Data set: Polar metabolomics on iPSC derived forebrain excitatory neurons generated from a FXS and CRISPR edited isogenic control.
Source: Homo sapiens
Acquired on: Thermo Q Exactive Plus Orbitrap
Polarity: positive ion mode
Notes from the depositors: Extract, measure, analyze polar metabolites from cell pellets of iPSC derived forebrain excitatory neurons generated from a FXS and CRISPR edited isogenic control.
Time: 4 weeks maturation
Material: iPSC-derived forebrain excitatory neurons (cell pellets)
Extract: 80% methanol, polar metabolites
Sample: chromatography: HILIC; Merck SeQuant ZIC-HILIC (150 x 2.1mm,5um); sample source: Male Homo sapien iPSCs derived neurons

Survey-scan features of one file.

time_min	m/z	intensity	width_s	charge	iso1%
12.17	104.111	2.7e4	10	-	-
12.17	235.080	2.6e4	35	-	-
12.17	107.049	2.4e4	29	-	-
12.17	284.206	2.0e4	17	-	-
12.17	308.091	2.0e4	15	-	-
12.20	95.061	3.9e5	6	-	-
12.20	146.980	2.4e5	17	-	-
12.20	322.873	4.6e4	84	-	-
12.20	358.233	3.0e4	99	-	-
12.20	167.107	2.3e4	17	-	-
12.20	104.104	2.2e4	20	-	-
12.20	278.202	2.2e4	10	-	-
12.22	74.091	3.7e4	81	-	-
12.22	74.103	3.4e4	13	-	-
12.22	118.074	2.8e4	19	-	-
12.22	118.098	2.6e4	28	-	-
12.22	251.200	2.4e4	12	-	-
12.22	265.139	2.3e4	15	-	-
12.27	228.196	2.4e4	12	-	-
12.27	149.071	1.9e4	10	-	-
12.30	137.071	3.6e5	6	-	-
12.30	71.061	2.4e4	25	-	-
12.30	198.124	2.3e4	12	-	-
12.30	155.107	2.2e4	7	-	-
12.32	95.061	4.1e5	41	-	-
12.32	96.081	2.6e5	167	-	-
12.32	284.889	3.9e4	74	-	-
12.32	286.237	2.6e4	20	-	-
12.32	212.164	2.3e4	28	-	-
12.32	710.220	2.2e4	10	-	-
12.34	83.061	2.6e5	36	-	-
12.34	303.921	5.4e4	77	-	-
12.34	180.138	2.3e4	23	-	-
12.34	235.180	2.0e4	22	-	-
12.37	222.920	2.9e4	46	-	-
12.37	104.037	2.1e4	6	-	-
12.39	120.091	4.0e4	12	-	-
12.39	203.107	2.8e4	22	-	-
12.39	121.076	2.5e4	33	-	-
12.39	85.051	2.3e4	19	-	-
12.39	173.129	1.9e4	7	-	-
12.42	124.041	8.6e4	23	-	-
12.42	165.068	2.8e4	49	-	-
12.42	159.100	2.5e4	16	-	-
12.42	290.269	2.1e4	10	-	-
12.42	180.067	1.8e4	10	-	-
12.44	239.932	4.7e4	57	-	-
12.44	325.160	3.5e4	19	-	-
12.44	137.984	3.5e4	60	-	-
12.44	177.127	2.5e4	10	-	-
12.44	171.157	2.3e4	38	-	-
12.44	164.115	2.3e4	12	-	-
12.44	184.170	2.0e4	10	-	-
12.47	198.906	3.4e4	46	-	-
12.47	196.133	2.5e4	46	-	-
12.47	340.884	2.4e4	12	-	-
12.49	114.092	4.6e5	6	-	-
12.49	252.159	3.2e4	16	-	-
12.49	261.121	2.8e4	13	-	-
12.49	360.871	2.1e4	26	-	-
12.49	285.181	2.0e4	16	-	-
12.51	148.087	2.7e4	35	-	-
12.51	144.927	2.4e4	13	-	-
12.51	183.169	2.1e4	29	-	-
12.54	146.980	4.6e5	20	-	-
12.54	118.091	7.7e4	88	-	-
12.54	120.091	4.0e4	6	-	-
12.54	88.079	2.4e4	10	-	-
12.54	152.057	2.2e4	13	-	-
12.54	74.076	2.0e4	15	-	-
12.54	140.021	1.9e4	13	-	-
12.56	223.955	6.4e4	49	-	-
12.56	97.085	2.6e4	19	-	-
12.56	314.269	2.3e4	17	-	-
12.56	83.050	2.2e4	10	-	-
12.61	100.112	4.7e5	23	-	-
12.61	154.097	3.0e4	17	-	-
12.61	75.103	2.4e4	20	-	-
12.61	198.080	2.4e4	23	-	-
12.61	163.098	2.2e4	7	-	-
12.63	118.082	6.7e4	60	-	-
12.63	197.129	2.7e4	35	-	-
12.63	186.112	2.7e4	55	-	-
12.63	185.128	2.5e4	10	-	-
12.63	278.248	2.3e4	13	-	-
12.63	123.081	2.2e4	36	-	-
12.66	289.041	3.8e4	29	-	-
12.66	155.082	3.5e4	75	-	-
12.66	387.030	2.5e4	9	-	-
12.66	174.113	2.4e4	14	-	-
12.66	181.097	2.2e4	17	-	-
12.66	143.048	2.1e4	13	-	-
12.68	70.066	2.3e5	25	-	-
12.68	169.095	1.3e5	27	-	-
12.68	485.999	4.0e4	14	-	-
12.68	401.050	3.8e4	10	-	-
12.68	387.018	3.4e4	30	-	-
12.71	138.068	1.7e5	10	-	-
12.71	358.200	1.6e5	17	-	-
12.71	250.051	1.1e5	62	-	-
12.71	212.084	8.0e4	52	-	-
12.71	464.018	7.6e4	14	-	-
12.71	172.146	2.6e4	43	-	-
12.71	107.049	2.5e4	26	-	-
12.71	166.098	2.4e4	13	-	-
12.71	149.071	2.3e4	17	-	-
12.71	180.138	2.0e4	14	-	-
12.73	258.061	9.9e4	13	-	-
12.73	74.095	9.7e4	19	-	-
12.73	118.082	8.0e4	29	-	-
12.73	265.139	4.6e4	26	-	-
12.73	226.086	4.2e4	25	-	-
12.73	388.022	4.0e4	16	-	-
12.73	365.105	3.2e4	102	-	-
12.76	114.092	4.7e5	16	-	-
12.76	304.066	4.3e5	12	1	12
12.76	83.061	3.0e5	84	-	-
12.76	129.102	2.4e5	22	-	-
12.76	366.041	2.2e5	16	1	15
12.76	137.066	2.2e5	13	-	-
12.76	115.123	2.2e5	150	-	-
12.76	276.071	1.5e5	13	-	-
12.76	555.147	1.4e5	10	1	30
12.76	286.056	1.3e5	14	-	-
12.76	360.033	8.2e4	12	-	-
12.76	687.110	5.9e4	7	-	-
12.76	468.182	5.5e4	9	-	-
12.76	120.091	5.3e4	45	-	-
12.76	148.110	4.0e4	14	-	-
12.76	479.982	4.0e4	9	-	-
12.76	385.073	3.7e4	9	-	-
12.76	137.059	3.7e4	29	-	-
12.76	134.071	3.0e4	9	-	-
12.76	240.050	3.0e4	6	-	-
12.76	200.201	3.0e4	29	-	-
12.76	247.178	2.8e4	12	-	-
12.76	194.137	2.8e4	64	-	-
12.76	126.103	2.5e4	17	-	-
12.76	153.091	2.4e4	52	-	-
12.76	173.129	2.3e4	14	-	-
12.76	236.995	2.2e4	16	-	-
12.78	191.103	2.0e5	22	-	-
12.78	665.129	9.1e4	9	-	-
12.78	194.045	8.0e4	12	-	-
12.78	212.055	6.2e4	14	-	-
12.78	138.077	5.7e4	27	-	-
12.78	137.080	5.0e4	26	-	-
12.78	289.053	4.7e4	26	-	-
12.78	137.019	3.7e4	26	-	-
12.78	285.200	3.2e4	10	-	-
12.78	104.037	2.2e4	12	-	-
12.80	94.066	1.5e5	29	-	-
12.80	143.118	3.3e4	128	-	-
12.80	115.054	2.4e4	30	-	-
12.80	464.003	2.3e4	6	-	-
12.80	326.280	2.3e4	36	-	-
12.80	223.119	2.3e4	19	-	-
12.83	160.076	1.0e5	46	-	-
12.83	212.106	7.3e4	80	-	-
12.83	113.060	3.6e4	22	-	-
12.83	87.045	3.3e4	71	-	-
12.83	238.180	3.2e4	131	-	-
12.83	283.036	3.0e4	25	-	-
12.83	209.075	3.0e4	19	-	-
12.83	267.173	2.8e4	19	-	-
12.83	146.977	2.5e4	12	-	-
12.83	75.103	2.3e4	14	-	-
12.85	138.068	2.1e5	19	-	-
12.85	267.059	4.3e4	26	-	-
12.85	167.013	3.2e4	16	-	-
12.85	442.023	2.5e4	14	-	-
12.85	198.087	2.3e4	9	-	-
12.88	251.160	5.8e4	178	-	-
12.88	74.103	3.7e4	42	-	-
12.88	320.218	3.2e4	39	-	-
12.88	285.181	2.6e4	14	-	-
12.88	117.139	2.6e4	30	-	-
12.88	119.093	2.2e4	13	-	-
12.88	143.049	2.2e4	10	-	-
12.90	100.112	4.2e5	12	-	-
12.90	137.075	1.9e5	23	-	-
12.90	191.077	9.8e4	29	-	-
12.90	137.056	7.7e4	10	-	-
12.90	254.150	5.2e4	35	-	-
12.90	137.054	3.9e4	17	-	-
12.90	203.107	2.2e4	10	-	-
12.90	107.086	2.2e4	13	-	-
12.92	235.080	3.2e4	32	-	-
12.92	142.026	2.7e4	10	-	-
12.92	198.124	2.5e4	7	-	-
12.92	387.030	2.2e4	10	-	-
12.95	114.092	4.8e5	25	-	-
12.95	93.057	3.2e4	23	-	-
12.95	221.017	2.8e4	23	-	-
12.97	714.725	9.2e4	14	-	-
12.97	160.116	3.0e4	14	-	-
12.97	180.138	2.7e4	19	-	-
12.97	365.105	2.6e4	13	-	-
12.97	129.070	1.9e4	12	-	-
13.00	714.642	6.0e4	16	-	-
13.00	128.144	2.9e4	41	-	-
13.00	213.123	2.7e4	39	-	-
13.02	115.123	2.5e5	9	-	-
13.02	70.066	2.5e5	6	-	-
13.02	779.608	4.1e4	20	-	-
13.02	123.092	2.7e4	16	-	-
13.02	156.981	2.7e4	13	-	-
13.02	186.112	2.7e4	32	-	-
13.02	149.071	2.5e4	19	-	-
13.04	100.112	4.7e5	14	-	-
13.04	86.097	3.7e5	35	-	-
13.04	380.858	3.6e4	72	-	-
13.04	197.129	3.1e4	22	-	-
13.04	458.848	2.8e4	26	-	-
13.04	75.103	2.5e4	12	-	-
13.04	480.830	2.5e4	14	-	-
13.07	714.808	7.9e4	9	-	-
13.07	118.083	6.3e4	19	-	-
13.07	714.558	5.4e4	17	-	-
13.07	379.915	4.3e4	75	-	-
13.07	354.036	4.0e4	176	-	-
13.07	322.873	3.9e4	109	-	-
13.07	357.934	3.6e4	70	-	-
13.07	354.867	3.5e4	16	-	-
13.07	204.007	2.6e4	25	-	-
13.07	285.200	2.6e4	9	-	-
13.07	242.907	2.6e4	10	-	-
13.07	173.129	2.5e4	6	-	-
13.07	83.050	2.3e4	9	-	-
13.09	74.095	9.5e4	28	-	-
13.09	281.939	5.1e4	118	-	-
13.09	73.085	3.4e4	28	-	-
13.09	171.157	2.8e4	13	-	-
13.09	133.105	2.8e4	25	-	-
13.09	187.108	2.3e4	23	-	-
13.09	186.944	2.2e4	12	-	-
13.09	148.087	2.1e4	17	-	-
13.09	376.848	2.0e4	13	-	-
13.12	127.123	2.5e4	42	-	-
13.14	156.042	2.6e4	14	-	-
13.17	714.472	3.5e4	12	-	-
13.17	207.107	3.2e4	185	-	-
13.17	135.077	3.0e4	13	-	-
13.17	140.070	2.5e4	22	-	-
13.17	155.107	2.0e4	29	-	-
13.19	70.066	2.6e5	9	-	-
13.19	212.086	6.3e4	78	-	-
13.19	175.143	3.5e4	28	-	-
13.19	134.081	3.4e4	67	-	-
13.19	220.170	2.6e4	33	-	-
13.19	373.911	2.6e4	20	-	-
13.21	175.111	1.7e5	23	-	-
13.21	259.957	2.8e4	23	-	-
13.21	162.929	2.7e4	13	-	-
13.24	175.125	1.3e5	25	-	-
13.24	175.129	8.3e4	19	-	-
13.24	118.082	7.0e4	38	-	-
13.24	179.090	4.1e4	19	-	-
13.24	295.078	4.0e4	19	-	-
13.24	114.103	3.9e4	26	-	-
13.24	175.044	3.2e4	23	-	-
13.24	159.096	2.5e4	14	-	-
13.26	317.060	8.0e4	20	-	-
13.26	183.169	3.4e4	16	-	-
13.26	215.094	3.3e4	116	-	-
13.26	194.137	3.1e4	192	-	-
13.26	115.050	3.1e4	25	-	-
13.26	134.071	2.7e4	39	-	-
13.26	317.047	2.5e4	13	-	-
13.26	119.093	2.2e4	9	-	-
13.26	123.058	2.1e4	9	-	-
13.29	197.101	3.4e5	22	1	8
13.29	386.207	2.7e5	19	1	14
13.29	254.092	3.6e4	20	-	-
13.29	162.112	3.2e4	71	-	-
13.29	199.015	3.0e4	131	-	-
13.29	106.052	2.5e4	17	-	-
13.29	290.269	2.5e4	16	-	-
13.29	171.117	2.4e4	39	-	-
13.29	203.184	2.4e4	22	-	-
13.31	176.116	3.8e5	25	1	9
13.31	158.092	3.4e5	22	-	-
13.31	130.098	3.3e5	25	-	-
13.31	110.072	2.3e5	6	-	-
13.31	219.109	1.9e5	20	-	-
13.31	219.083	8.3e4	20	-	-
13.31	118.091	7.5e4	39	-	-
13.31	157.108	6.0e4	19	-	-
13.31	212.105	5.7e4	32	-	-
13.31	147.984	4.4e4	99	-	-
13.31	124.938	3.1e4	51	-	-
13.31	71.069	3.0e4	68	-	-
13.31	242.907	2.5e4	17	-	-
13.31	257.930	2.3e4	14	-	-
13.31	415.023	2.2e4	12	-	-
13.31	153.091	2.1e4	13	-	-
13.31	187.144	1.8e4	13	-	-
13.33	189.123	3.1e4	81	-	-
13.33	239.106	2.7e4	42	-	-
13.33	227.102	2.5e4	32	-	-
13.33	340.884	2.2e4	14	-	-
13.36	204.171	6.7e4	51	-	-
13.36	167.107	2.9e4	62	-	-
13.36	118.069	2.6e4	19	-	-
13.36	107.061	2.5e4	19	-	-
13.36	156.981	2.5e4	13	-	-
13.36	158.137	2.2e4	30	-	-
13.36	163.098	2.1e4	10	-	-
13.36	236.128	1.9e4	9	-	-
13.38	114.092	4.6e5	7	-	-
13.38	95.061	4.3e5	20	-	-
13.38	112.087	4.2e5	7	-	-
13.38	70.066	3.1e5	10	-	-
13.38	238.115	3.4e4	16	-	-
13.38	107.050	3.0e4	20	-	-
13.38	284.206	2.9e4	23	-	-
13.38	198.080	2.9e4	13	-	-
13.41	124.041	1.1e5	58	-	-
13.41	147.065	3.1e4	23	-	-
13.43	120.091	4.6e4	20	-	-
13.43	105.074	2.7e4	45	-	-
13.45	105.954	3.7e4	65	-	-
13.45	180.138	3.1e4	23	-	-
13.45	117.139	3.1e4	84	-	-
13.45	376.848	2.7e4	19	-	-
13.45	140.070	2.6e4	16	-	-
13.45	181.097	2.1e4	22	-	-
13.45	148.116	2.0e4	10	-	-
13.45	184.133	1.9e4	7	-	-
13.48	100.112	4.5e5	20	-	-
13.48	233.915	6.4e4	70	-	-
13.48	202.108	3.5e4	68	-	-
13.48	166.098	2.6e4	45	-	-
13.48	118.075	2.5e4	19	-	-
13.50	229.166	3.1e4	22	-	-
13.53	168.102	3.4e4	93	-	-
13.53	192.102	3.0e4	22	-	-
13.53	197.129	2.5e4	67	-	-
13.53	278.202	2.2e4	16	-	-
13.55	212.085	5.0e4	59	-	-
13.55	87.100	3.1e4	52	-	-
13.55	154.098	1.9e4	20	-	-
13.58	159.149	2.2e5	102	-	-
13.58	179.154	5.1e4	62	-	-
13.58	150.091	2.8e4	61	-	-
13.58	185.184	2.4e4	13	-	-
13.60	96.081	3.5e5	145	-	-
13.60	115.123	3.2e5	142	-	-
13.60	276.975	2.5e4	15	-	-
13.60	213.216	2.5e4	6	-	-
13.60	185.077	2.5e4	7	-	-
13.60	203.184	2.4e4	26	-	-
13.60	126.128	2.3e4	23	-	-
13.60	198.087	2.1e4	14	-	-
13.62	100.112	5.1e5	13	-	-
13.62	283.165	3.0e4	33	-	-
13.62	127.123	2.7e4	13	-	-
13.62	140.070	2.3e4	10	-	-
13.62	183.102	2.1e4	15	-	-
13.65	112.087	4.9e5	45	1	6
13.65	103.956	5.4e4	104	-	-
13.65	176.923	3.2e4	42	-	-
13.65	354.866	3.1e4	60	-	-
13.65	261.121	2.3e4	62	-	-
13.65	251.201	2.2e4	10	-	-
13.67	74.103	4.1e4	26	-	-
13.67	205.004	3.5e4	157	-	-
13.67	183.169	3.2e4	17	-	-
13.67	207.107	2.8e4	33	-	-
13.67	123.092	2.6e4	12	-	-
13.67	172.146	2.4e4	39	-	-
13.67	314.269	2.3e4	20	-	-
13.70	130.109	6.1e4	23	-	-
13.70	232.169	3.6e4	129	-	-
13.70	236.995	2.7e4	16	-	-
13.70	277.967	2.4e4	30	-	-
13.70	184.133	2.2e4	12	-	-
13.72	110.072	2.8e5	57	-	-
13.72	70.066	2.7e5	35	-	-
13.72	118.091	6.9e4	49	-	-
13.72	235.913	6.5e4	73	-	-
13.72	212.105	5.4e4	68	-	-
13.72	202.108	3.3e4	23	-	-
13.72	458.848	2.6e4	65	-	-
13.72	181.122	2.1e4	30	-	-
13.72	169.170	2.1e4	13	-	-
13.72	137.082	1.9e4	20	-	-
13.74	230.125	3.6e4	35	-	-
13.74	200.201	3.4e4	39	-	-
13.74	256.890	2.9e4	15	-	-
13.74	159.100	2.8e4	25	-	-
13.74	121.076	2.8e4	67	-	-
13.74	128.144	2.7e4	89	-	-
13.74	140.021	2.4e4	25	-	-
13.74	480.830	2.2e4	13	-	-
13.77	95.061	3.9e5	7	-	-
13.77	118.083	6.7e4	9	-	-
13.77	316.961	3.7e4	75	-	-
13.77	149.014	2.8e4	57	-	-
13.77	190.134	2.7e4	9	-	-
